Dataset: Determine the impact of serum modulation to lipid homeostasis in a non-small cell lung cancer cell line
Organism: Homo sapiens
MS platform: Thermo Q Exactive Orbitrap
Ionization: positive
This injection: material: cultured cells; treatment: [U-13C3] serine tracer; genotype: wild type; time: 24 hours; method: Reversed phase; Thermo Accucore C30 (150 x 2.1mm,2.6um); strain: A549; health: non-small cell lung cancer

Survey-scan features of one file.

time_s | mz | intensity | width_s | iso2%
1434 | 403.232 | 1.1e5 | 263 | -
1434 | 766.727 | 9.7e4 | 6 | -
1434 | 530.311 | 9.7e4 | 21 | -
1434 | 357.146 | 1.1e5 | 14 | -
1434 | 983.823 | 9.2e4 | 4 | -
1434 | 518.496 | 9.0e4 | 19 | -
1434 | 849.635 | 8.9e4 | 9 | -
1435 | 964.715 | 9.0e4 | 16 | -
1436 | 897.722 | 1.2e5 | 16 | -
1436 | 602.522 | 1.1e5 | 7 | -
1436 | 682.485 | 9.3e4 | 9 | -
1436 | 566.571 | 9.3e4 | 14 | -
1436 | 503.107 | 1.0e5 | 51 | -
1436 | 398.149 | 9.1e4 | 32 | -
1437 | 732.598 | 1.3e5 | 4 | -
1437 | 510.478 | 1.2e5 | 39 | -
1437 | 482.153 | 1.1e5 | 26 | -
1437 | 906.671 | 8.9e4 | 26 | -
1437 | 1007.802 | 2.0e5 | 23 | -
1437 | 1378.326 | 1.0e5 | 9 | -
1437 | 1034.821 | 9.0e4 | 13 | -
1438 | 630.332 | 1.4e5 | 7 | -
1440 | 607.456 | 9.5e4 | 6 | -
1440 | 311.164 | 8.7e4 | 15 | -
1441 | 1239.843 | 2.7e5 | 7 | -
1441 | 958.821 | 1.5e5 | 6 | -
1442 | 1239.343 | 9.9e4 | 5 | -
1442 | 596.290 | 9.4e4 | 8 | -
1443 | 969.787 | 1.3e5 | 12 | -
1444 | 914.761 | 3.3e5 | 6 | 26
1444 | 594.550 | 2.2e5 | 6 | -
1444 | 1243.840 | 9.8e4 | 6 | -
1445 | 892.826 | 4.1e5 | 7 | -
1445 | 943.771 | 2.5e5 | 17 | -
1445 | 904.819 | 1.1e5 | 25 | -
1445 | 909.729 | 1.1e5 | 6 | -
1445 | 1033.818 | 1.1e5 | 16 | -
1447 | 893.757 | 3.9e5 | 17 | -
1447 | 1054.878 | 7.3e5 | 9 | 38
1448 | 991.850 | 3.8e5 | 15 | -
1448 | 589.518 | 1.2e5 | 9 | -
1448 | 760.463 | 1.1e5 | 23 | -
1448 | 365.105 | 9.4e4 | 21 | -
1448 | 355.367 | 9.3e4 | 22 | -
1448 | 883.715 | 2.1e5 | 9 | -
1448 | 499.366 | 1.0e5 | 20 | -
1449 | 450.233 | 1.0e5 | 33 | -
1449 | 568.533 | 7.1e5 | 6 | -
1449 | 882.789 | 2.4e5 | 15 | -
1449 | 1031.872 | 1.3e5 | 20 | -
1449 | 586.336 | 9.1e4 | 5 | -
1450 | 990.847 | 5.7e5 | 15 | -
1450 | 556.534 | 3.3e5 | 10 | -
1450 | 856.773 | 2.1e5 | 8 | -
1450 | 600.467 | 1.4e5 | 101 | -
1450 | 250.038 | 1.0e5 | 31 | -
1450 | 438.305 | 9.3e4 | 3 | -
1451 | 842.728 | 4.1e5 | 8 | -
1451 | 563.503 | 2.1e5 | 7 | -
1451 | 605.550 | 2.0e5 | 7 | -
1451 | 940.777 | 1.9e5 | 7 | -
1451 | 947.878 | 1.4e5 | 7 | -
1451 | 588.316 | 1.3e5 | 133 | -
1451 | 857.699 | 1.3e5 | 10 | -
1451 | 268.263 | 1.1e5 | 28 | -
1451 | 934.782 | 1.0e5 | 6 | -
1451 | 971.745 | 6.5e5 | 7 | -
1451 | 918.842 | 2.8e5 | 6 | -
1451 | 1281.349 | 1.7e5 | 9 | -
1451 | 620.564 | 1.2e5 | 5 | -
1451 | 670.241 | 9.8e4 | 21 | -
1451 | 788.616 | 9.7e4 | 18 | -
1452 | 947.745 | 5.9e5 | 7 | 25
1452 | 1276.350 | 2.9e5 | 9 | -
1452 | 712.602 | 2.0e5 | 7 | -
1452 | 653.549 | 1.2e5 | 7 | -
1452 | 365.105 | 1.0e5 | 20 | -
1452 | 766.634 | 9.1e4 | 15 | -
1452 | 587.311 | 8.8e4 | 10 | -
1452 | 841.726 | 6.6e5 | 9 | -
1452 | 836.235 | 1.1e5 | 24 | -
1452 | 219.195 | 9.8e4 | 12 | -
1452 | 858.702 | 9.2e4 | 5 | -
1452 | 615.449 | 8.8e4 | 14 | -
1453 | 1279.850 | 4.2e5 | 6 | -
1453 | 958.820 | 1.6e5 | 5 | -
1453 | 627.533 | 1.6e5 | 13 | -
1453 | 358.367 | 1.3e5 | 751 | -
1453 | 556.297 | 9.1e4 | 34 | -
1453 | 945.729 | 5.3e5 | 6 | -
1453 | 1016.863 | 1.8e5 | 10 | -
1453 | 304.247 | 1.1e5 | 43 | -
1453 | 917.832 | 9.1e4 | 9 | -
1454 | 579.534 | 1.6e5 | 7 | -
1454 | 969.786 | 1.1e5 | 5 | -
1454 | 982.821 | 1.0e5 | 5 | -
1454 | 852.249 | 1.0e5 | 14 | -
1454 | 225.060 | 8.9e4 | 17 | -
1455 | 921.731 | 3.7e5 | 9 | -
1455 | 1080.893 | 3.0e5 | 7 | 37
1455 | 896.852 | 2.7e5 | 7 | -
1455 | 815.710 | 2.5e5 | 6 | -
1455 | 537.488 | 1.5e5 | 7 | -
1455 | 908.806 | 1.3e5 | 10 | -
1455 | 271.205 | 1.1e5 | 60 | -
1455 | 283.169 | 1.1e5 | 61 | -
1455 | 866.811 | 7.2e5 | 6 | -
1455 | 594.550 | 4.4e5 | 6 | -
1455 | 780.743 | 3.4e5 | 8 | -
1455 | 586.336 | 1.1e5 | 12 | -
1455 | 906.791 | 1.0e5 | 5 | -
1455 | 638.626 | 8.9e4 | 6 | -
1456 | 888.747 | 5.0e5 | 7 | 23
1456 | 909.729 | 9.6e4 | 5 | -
1456 | 482.153 | 9.4e4 | 21 | -
1457 | 717.621 | 1.7e5 | 8 | -
1457 | 806.759 | 1.2e5 | 20 | -
1459 | 716.618 | 4.0e5 | 7 | -
1459 | 754.728 | 2.0e5 | 7 | -
1460 | 357.146 | 9.5e4 | 17 | -
1461 | 1313.362 | 1.1e5 | 6 | -
1462 | 602.589 | 9.8e4 | 18 | -
1463 | 945.787 | 1.6e5 | 9 | -
1463 | 322.185 | 8.8e4 | 5 | -
1464 | 1009.818 | 2.7e5 | 13 | 34
1464 | 983.802 | 5.8e5 | 16 | 28
1464 | 235.119 | 1.3e5 | 304 | -
1465 | 1378.328 | 8.8e4 | 7 | -
1466 | 919.771 | 2.8e5 | 9 | -
1466 | 1000.781 | 1.4e5 | 14 | -
1466 | 935.745 | 8.9e4 | 4 | -
1467 | 973.761 | 4.2e5 | 13 | 31
1467 | 329.211 | 1.2e5 | 273 | -
1467 | 943.844 | 1.1e5 | 16 | -
1467 | 949.749 | 1.0e5 | 9 | -
1467 | 240.232 | 9.9e4 | 38 | -
1467 | 829.725 | 8.8e4 | 6 | -
1467 | 931.847 | 4.2e5 | 14 | -
1467 | 415.127 | 2.9e5 | 893 | -
1467 | 791.592 | 1.4e5 | 22 | -
1467 | 922.731 | 1.1e5 | 6 | -
1467 | 566.571 | 9.4e4 | 12 | -
1468 | 251.149 | 1.0e5 | 21 | -
1468 | 357.066 | 1.0e5 | 61 | -
1468 | 918.826 | 1.4e5 | 8 | -
1468 | 551.482 | 1.0e5 | 19 | -
1468 | 397.237 | 9.4e4 | 22 | -
1469 | 905.755 | 6.1e5 | 7 | -
1469 | 921.730 | 1.9e5 | 8 | -
1469 | 497.259 | 1.4e5 | 104 | -
1469 | 966.733 | 1.3e5 | 10 | -
1469 | 591.225 | 1.1e5 | 26 | -
1469 | 324.237 | 9.9e4 | 14 | -
1470 | 1353.369 | 6.5e5 | 9 | -
1470 | 642.323 | 3.6e5 | 702 | -
1470 | 790.588 | 3.3e5 | 60 | -
1470 | 572.326 | 2.5e5 | 58 | -
1470 | 939.714 | 2.4e5 | 9 | -
1470 | 934.820 | 2.1e5 | 9 | -
1470 | 960.892 | 2.1e5 | 10 | -
1470 | 848.630 | 1.8e5 | 28 | -
1470 | 851.251 | 1.4e5 | 15 | -
1470 | 1058.292 | 1.1e5 | 8 | -
1470 | 369.428 | 1.0e5 | 141 | -
1470 | 556.296 | 1.0e5 | 20 | -
1470 | 518.496 | 1.0e5 | 18 | -
1470 | 332.330 | 9.4e4 | 27 | -
1470 | 464.212 | 5.5e5 | 968 | -
1470 | 906.836 | 3.8e5 | 5 | -
1470 | 498.363 | 3.7e5 | 986 | -
1470 | 672.489 | 2.4e5 | 78 | -
1470 | 764.572 | 2.3e5 | 7 | -
1470 | 596.221 | 1.8e5 | 65 | -
1470 | 984.836 | 1.8e5 | 6 | -
1470 | 925.271 | 1.6e5 | 19 | -
1470 | 906.671 | 1.1e5 | 13 | -
1470 | 788.573 | 1.1e5 | 60 | -
1470 | 892.540 | 1.1e5 | 22 | -
1470 | 999.287 | 1.1e5 | 13 | -
1470 | 760.462 | 9.8e4 | 7 | -
1470 | 304.248 | 9.1e4 | 14 | -
1470 | 746.520 | 9.0e4 | 10 | -
1471 | 850.250 | 1.6e5 | 76 | -
1471 | 443.340 | 1.4e5 | 113 | -
1471 | 848.516 | 9.3e4 | 49 | -
1471 | 984.274 | 9.1e4 | 16 | -
1471 | 436.217 | 3.5e5 | 933 | -
1471 | 940.718 | 1.9e5 | 10 | -
1471 | 712.338 | 1.7e5 | 167 | -
1471 | 512.416 | 1.5e5 | 408 | -
1471 | 778.229 | 1.3e5 | 75 | -
1471 | 960.836 | 1.2e5 | 7 | -
1471 | 512.378 | 1.2e5 | 269 | -
1471 | 1314.313 | 1.1e5 | 3 | -
1471 | 596.290 | 1.1e5 | 9 | -
1471 | 271.115 | 9.1e4 | 33 | -
1471 | 1228.297 | 8.7e4 | 5 | -
1472 | 1353.868 | 5.4e5 | 7 | -
1472 | 551.270 | 5.3e5 | 974 | -
1472 | 1354.367 | 4.3e5 | 7 | -
1472 | 556.405 | 3.4e5 | 1076 | -
1472 | 1350.371 | 2.6e5 | 11 | -
1472 | 913.760 | 1.6e5 | 10 | -
1472 | 731.585 | 1.5e5 | 6 | -
1472 | 360.362 | 1.1e5 | 62 | -
1472 | 1015.849 | 9.7e4 | 7 | -
1472 | 967.735 | 9.0e4 | 3 | -
1472 | 702.213 | 4.4e5 | 703 | 37
1472 | 623.310 | 2.6e5 | 705 | -
1472 | 630.331 | 2.4e5 | 18 | -
1472 | 630.191 | 2.2e5 | 682 | -
1472 | 373.098 | 1.9e5 | 845 | -
1472 | 698.359 | 1.5e5 | 78 | -
1472 | 804.488 | 1.2e5 | 48 | -
1472 | 610.595 | 1.2e5 | 141 | -
1472 | 629.549 | 1.2e5 | 9 | -
1473 | 628.194 | 6.5e5 | 936 | -
1473 | 515.289 | 5.6e5 | 985 | -
1473 | 440.321 | 3.4e5 | 983 | -
1473 | 762.411 | 3.0e5 | 144 | -
1473 | 934.878 | 2.1e5 | 6 | -
1473 | 468.389 | 1.4e5 | 451 | -
1473 | 989.833 | 1.3e5 | 6 | -
1473 | 424.363 | 1.3e5 | 170 | -
1473 | 849.634 | 1.1e5 | 3 | -
1473 | 482.153 | 1.1e5 | 50 | -
1473 | 578.436 | 9.2e4 | 5 | -
1474 | 1056.893 | 4.6e5 | 14 | -
1474 | 716.617 | 4.3e5 | 7 | -
1474 | 730.582 | 3.0e5 | 7 | -
1474 | 776.231 | 2.4e5 | 133 | -
1474 | 575.501 | 1.7e5 | 13 | -
1474 | 394.196 | 1.2e5 | 137 | -
1474 | 530.311 | 1.2e5 | 124 | -
1474 | 1206.330 | 1.2e5 | 12 | -
1474 | 694.327 | 1.2e5 | 151 | -
1474 | 910.256 | 9.6e4 | 32 | -
1474 | 730.530 | 1.6e5 | 23 | -
1474 | 857.778 | 1.2e5 | 6 | -
1475 | 549.487 | 2.8e5 | 9 | -
1475 | 913.697 | 1.7e5 | 6 | -
1475 | 1355.368 | 1.5e5 | 10 | -
1475 | 496.275 | 1.3e5 | 94 | -
1475 | 636.570 | 1.2e5 | 5 | -
1475 | 1031.881 | 6.5e5 | 15 | -
1475 | 829.801 | 2.9e5 | 7 | -
1475 | 542.390 | 9.5e4 | 42 | -
1475 | 926.266 | 9.0e4 | 9 | -
1476 | 605.550 | 3.4e5 | 9 | -
1476 | 856.775 | 1.8e5 | 5 | -
1476 | 1058.899 | 1.3e5 | 14 | -
1476 | 528.373 | 8.8e4 | 7 | -
1476 | 571.303 | 6.2e5 | 986 | -
1476 | 938.816 | 4.1e5 | 7 | -
1476 | 880.823 | 2.2e5 | 3 | -
1476 | 999.776 | 1.8e5 | 12 | -
1476 | 985.810 | 1.5e5 | 10 | -
1476 | 450.233 | 1.1e5 | 24 | -
1477 | 442.337 | 5.2e5 | 1046 | -
1477 | 845.700 | 4.6e5 | 7 | -
1477 | 888.442 | 1.5e5 | 18 | -
1477 | 523.471 | 1.4e5 | 7 | -
1477 | 538.145 | 1.4e5 | 663 | -
1477 | 503.107 | 1.0e5 | 63 | -
1477 | 271.115 | 9.9e4 | 44 | -
1477 | 499.366 | 9.3e4 | 71 | -
1477 | 403.232 | 9.3e4 | 10 | -
1477 | 304.247 | 8.8e4 | 3 | -
1478 | 500.379 | 6.3e5 | 1110 | -
1478 | 992.862 | 3.4e5 | 23 | 30
1478 | 550.490 | 1.1e5 | 6 | -
1478 | 579.534 | 3.1e5 | 11 | -
1478 | 887.743 | 2.1e5 | 8 | -
1479 | 832.734 | 9.2e4 | 3 | -
1480 | 957.787 | 7.2e5 | 8 | -
1480 | 709.530 | 1.4e5 | 6 | -
1480 | 974.765 | 1.4e5 | 7 | -
1480 | 615.449 | 9.9e4 | 30 | -
1481 | 714.617 | 2.1e5 | 9 | -
1481 | 1387.378 | 1.1e5 | 5 | -
1481 | 693.557 | 6.5e5 | 7 | 14
1481 | 716.634 | 1.1e5 | 6 | -
1481 | 311.164 | 9.4e4 | 38 | -
1481 | 1019.881 | 9.3e4 | 19 | -
1482 | 390.222 | 8.9e4 | 5 | -
1483 | 1360.171 | 8.8e4 | 5 | -
1483 | 1082.909 | 1.5e5 | 17 | -
1485 | 1018.878 | 1.3e5 | 22 | -
1487 | 918.841 | 4.0e5 | 16 | -
1487 | 949.762 | 2.7e5 | 9 | 22
1489 | 921.789 | 2.3e5 | 9 | -
1489 | 843.742 | 1.6e5 | 8 | -
1491 | 915.779 | 1.3e5 | 6 | -
1492 | 910.822 | 7.1e5 | 8 | 22
1492 | 919.847 | 1.3e5 | 9 | -
1492 | 895.772 | 7.2e5 | 9 | -
1492 | 968.808 | 1.1e5 | 3 | -
1492 | 912.750 | 1.1e5 | 9 | -
1493 | 946.875 | 1.1e5 | 8 | -
1493 | 624.570 | 1.0e5 | 6 | -
1494 | 619.615 | 6.9e5 | 6 | -
1494 | 376.395 | 5.1e5 | 7 | -
1494 | 911.746 | 1.8e5 | 9 | -
1494 | 897.779 | 1.6e5 | 10 | -
1494 | 591.534 | 1.4e5 | 9 | -
1494 | 889.762 | 1.3e5 | 8 | -
1494 | 984.806 | 1.3e5 | 9 | -
1494 | 650.586 | 1.1e5 | 5 | -
1495 | 1316.199 | 4.6e5 | 5 | 52
1495 | 858.790 | 2.3e5 | 8 | -
1495 | 698.595 | 1.4e5 | 8 | -
1495 | 919.849 | 9.1e4 | 8 | -
1495 | 804.489 | 9.0e4 | 16 | -
1496 | 736.550 | 7.4e5 | 8 | -
1496 | 985.818 | 2.8e5 | 30 | -
1496 | 1321.154 | 1.1e5 | 4 | -
1496 | 257.226 | 9.9e4 | 6 | -
1496 | 1001.793 | 9.8e4 | 23 | -
1496 | 777.531 | 1.3e5 | 5 | -
1496 | 906.672 | 9.6e4 | 13 | -
1496 | 786.600 | 8.8e4 | 15 | -
1497 | 959.803 | 7.1e5 | 9 | 27
1497 | 869.756 | 6.9e5 | 8 | 22
1497 | 975.777 | 2.0e5 | 9 | -
1497 | 1378.066 | 1.2e5 | 6 | -
1497 | 816.687 | 9.1e4 | 5 | -
1497 | 697.591 | 2.9e5 | 7 | -
1497 | 1075.823 | 9.6e4 | 5 | -
1498 | 885.730 | 1.4e5 | 8 | -
1498 | 836.797 | 1.3e5 | 10 | -
1498 | 520.395 | 9.8e4 | 16 | -
1498 | 243.210 | 9.4e4 | 5 | -
1499 | 1377.063 | 1.1e5 | 7 | -
1499 | 565.519 | 9.8e4 | 6 | -
1500 | 834.791 | 5.3e5 | 17 | -
1500 | 843.741 | 2.2e5 | 8 | -
1500 | 936.837 | 2.0e5 | 10 | -
1500 | 957.787 | 1.6e5 | 8 | -
1500 | 839.748 | 1.1e5 | 13 | -
1501 | 949.761 | 2.6e5 | 6 | -
1501 | 322.176 | 1.1e5 | 6 | -
1501 | 425.311 | 8.7e4 | 40 | -
1502 | 844.744 | 1.6e5 | 7 | -
1502 | 702.618 | 1.4e5 | 8 | -
1503 | 813.730 | 1.5e5 | 10 | -
1503 | 563.542 | 8.7e4 | 10 | -
1504 | 808.775 | 6.5e5 | 12 | 16
1504 | 861.810 | 1.2e5 | 15 | -
1505 | 523.452 | 8.9e4 | 35 | -
1505 | 329.157 | 8.8e4 | 38 | -
1507 | 782.759 | 3.8e5 | 6 | -
1507 | 860.806 | 1.7e5 | 37 | -
1507 | 986.823 | 2.2e5 | 29 | -
1508 | 365.105 | 1.0e5 | 45 | -
1508 | 579.515 | 8.9e4 | 20 | -
1508 | 253.195 | 8.8e4 | 20 | -
1508 | 968.863 | 3.7e5 | 27 | 26
1508 | 537.524 | 1.2e5 | 9 | -
1509 | 322.185 | 9.7e4 | 42 | -
1511 | 1011.834 | 1.7e5 | 16 | -
1511 | 1019.882 | 1.1e5 | 10 | -
1511 | 951.778 | 1.9e5 | 9 | -
1512 | 1058.910 | 2.6e5 | 26 | 40
1512 | 1314.313 | 1.2e5 | 9 | -
1512 | 355.368 | 1.1e5 | 67 | -
1512 | 510.478 | 1.1e5 | 48 | -
1513 | 1018.877 | 1.5e5 | 8 | -
1513 | 947.802 | 1.1e5 | 9 | -
1513 | 631.565 | 1.7e5 | 9 | -
1513 | 1009.889 | 1.7e5 | 19 | -
1513 | 1012.838 | 1.2e5 | 16 | -
1513 | 945.859 | 9.5e4 | 12 | -
1514 | 1037.849 | 9.3e4 | 6 | -
1514 | 669.558 | 2.1e5 | 9 | -
1515 | 933.863 | 5.0e5 | 13 | -
1515 | 603.534 | 3.2e5 | 9 | -
1515 | 972.249 | 1.5e5 | 133 | -
1515 | 1032.894 | 7.7e5 | 21 | 35
1515 | 638.587 | 2.3e5 | 10 | -
1515 | 934.790 | 1.2e5 | 7 | -
1515 | 992.863 | 1.1e5 | 12 | -
1515 | 644.493 | 9.6e4 | 16 | -
1516 | 934.867 | 1.7e5 | 7 | -
1516 | 848.515 | 9.4e4 | 40 | -
1516 | 630.622 | 8.8e4 | 28 | -
1517 | 959.876 | 1.4e5 | 31 | -
1517 | 604.537 | 1.4e5 | 9 | -
1517 | 861.811 | 1.1e5 | 18 | -
1518 | 733.549 | 1.6e5 | 31 | -
1518 | 1058.295 | 9.9e4 | 9 | -
1518 | 925.270 | 9.2e4 | 28 | -
1518 | 728.633 | 2.3e5 | 7 | -
1518 | 994.878 | 2.3e5 | 19 | -
1518 | 804.488 | 1.0e5 | 30 | -
1518 | 491.374 | 9.4e4 | 5 | -
1518 | 999.289 | 9.1e4 | 10 | -
1519 | 1084.924 | 1.1e5 | 12 | -
1519 | 403.232 | 1.0e5 | 38 | -
1519 | 1132.313 | 9.9e4 | 43 | -
1519 | 445.120 | 3.2e5 | 911 | -
